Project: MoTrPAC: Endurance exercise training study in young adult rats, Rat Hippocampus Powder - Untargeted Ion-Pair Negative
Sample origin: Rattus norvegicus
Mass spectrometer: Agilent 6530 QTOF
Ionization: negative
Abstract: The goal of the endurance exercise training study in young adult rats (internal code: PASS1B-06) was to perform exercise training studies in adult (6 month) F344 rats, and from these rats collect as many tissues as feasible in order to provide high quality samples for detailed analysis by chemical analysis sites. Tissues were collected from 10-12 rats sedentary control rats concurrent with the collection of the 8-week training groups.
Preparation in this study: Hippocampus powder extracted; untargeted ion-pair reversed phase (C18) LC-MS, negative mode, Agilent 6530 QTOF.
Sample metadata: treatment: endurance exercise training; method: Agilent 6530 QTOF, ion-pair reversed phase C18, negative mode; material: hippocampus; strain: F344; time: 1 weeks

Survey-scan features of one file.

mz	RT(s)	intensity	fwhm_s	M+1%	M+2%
619.058	876	1.3e3	14	-	-
727.573	876	1.2e3	17	-	-
402.293	876	1.1e3	24	-	-
1005.022	876	1.1e3	5	-	-
1002.011	876	1.0e3	13	-	-
906.011	877	4.2e3	12	30	-
572.314	877	3.9e3	14	-	-
518.271	877	3.4e3	6	-	-
364.143	877	3.1e3	7	-	-
767.448	877	2.7e3	6	-	-
482.128	877	2.1e3	10	-	-
1070.214	877	2.0e3	10	-	-
1140.039	877	2.0e3	10	-	-
374.164	877	1.9e3	8	-	-
1160.047	877	1.5e3	13	-	-
1082.038	877	1.5e3	12	-	-
1064.033	877	1.3e3	12	-	-
1113.031	877	1.2e3	14	-	-
1116.042	877	1.2e3	14	-	-
293.179	877	1.2e3	10	-	-
868.266	877	1.2e3	14	-	-
560.154	877	1.2e3	8	-	-
613.325	877	1.2e3	6	-	-
986.237	877	1.0e3	8	-	-
1018.033	877	1.0e3	11	-	-
950.010	877	1.0e3	9	-	-
227.202	878	4.4e3	8	-	-
745.470	878	4.0e3	5	47	-
644.299	878	2.9e3	7	-	-
730.303	878	2.6e3	9	-	-
586.326	878	1.9e3	10	-	-
1090.039	878	1.6e3	8	-	-
1178.045	878	1.5e3	13	58	-
1166.049	878	1.4e3	13	-	-
970.021	878	1.4e3	16	-	-
143.991	878	1.3e3	14	-	-
587.326	878	1.2e3	15	-	-
773.203	878	1.2e3	9	-	-
728.593	878	1.2e3	36	-	-
992.013	878	1.2e3	8	91	-
565.332	878	1.2e3	8	-	-
1008.030	878	1.1e3	12	-	-
1109.036	878	9.8e2	7	-	-
937.406	878	9.8e2	6	-	-
900.042	879	1.6e3	6	-	-
512.313	879	1.5e3	14	-	-
1152.045	879	1.2e3	4	-	-
314.167	879	1.1e3	7	-	-
968.011	879	9.7e2	7	-	-
623.344	880	4.4e3	8	51	-
815.280	880	3.4e3	8	-	-
557.428	880	3.0e3	7	47	-
954.450	880	2.9e3	10	37	-
900.259	880	2.7e3	8	54	-
1123.399	880	2.5e3	9	-	-
478.149	880	2.2e3	10	39	-
1075.974	880	2.1e3	7	-	-
824.555	880	2.0e3	7	-	-
985.237	880	1.8e3	10	-	-
1086.027	880	1.4e3	10	-	-
1126.037	880	1.4e3	9	-	-
1042.029	880	1.3e3	12	-	-
1098.038	880	1.3e3	9	-	-
557.181	880	1.3e3	8	-	-
1072.035	880	1.2e3	10	-	-
1192.045	880	1.1e3	8	-	-
483.126	880	1.1e3	8	-	-
1020.028	880	1.1e3	10	-	-
986.020	880	9.7e2	8	-	-
734.411	881	3.9e3	4	55	-
902.425	881	2.2e3	7	-	-
112.986	881	2.1e3	5	-	-
1155.190	881	1.8e3	8	-	-
880.445	881	1.8e3	7	-	-
731.306	881	1.6e3	6	-	-
1188.052	881	1.3e3	8	-	-
498.304	881	1.3e3	12	-	-
551.325	881	1.3e3	15	-	-
1009.386	881	1.2e3	5	-	-
1122.044	881	1.1e3	5	-	-
1138.031	881	1.1e3	9	-	-
1070.028	881	1.1e3	9	-	-
882.617	881	1.1e3	9	-	-
1185.060	881	9.7e2	7	-	-
990.994	882	3.0e3	12	-	-
475.175	882	2.5e3	9	-	-
822.612	882	2.0e3	15	-	-
558.295	882	1.6e3	9	-	-
1154.038	882	1.4e3	9	-	-
475.336	882	1.3e3	10	-	-
867.446	882	1.1e3	7	-	-
822.036	882	1.1e3	10	-	-
1014.026	882	1.0e3	10	-	-
728.646	882	9.8e2	6	-	-
1038.423	883	3.2e3	9	63	-
728.266	883	2.4e3	6	-	-
566.236	883	1.9e3	5	-	-
1124.406	883	1.6e3	9	-	-
813.243	883	1.5e3	9	-	-
632.280	883	1.4e3	14	-	-
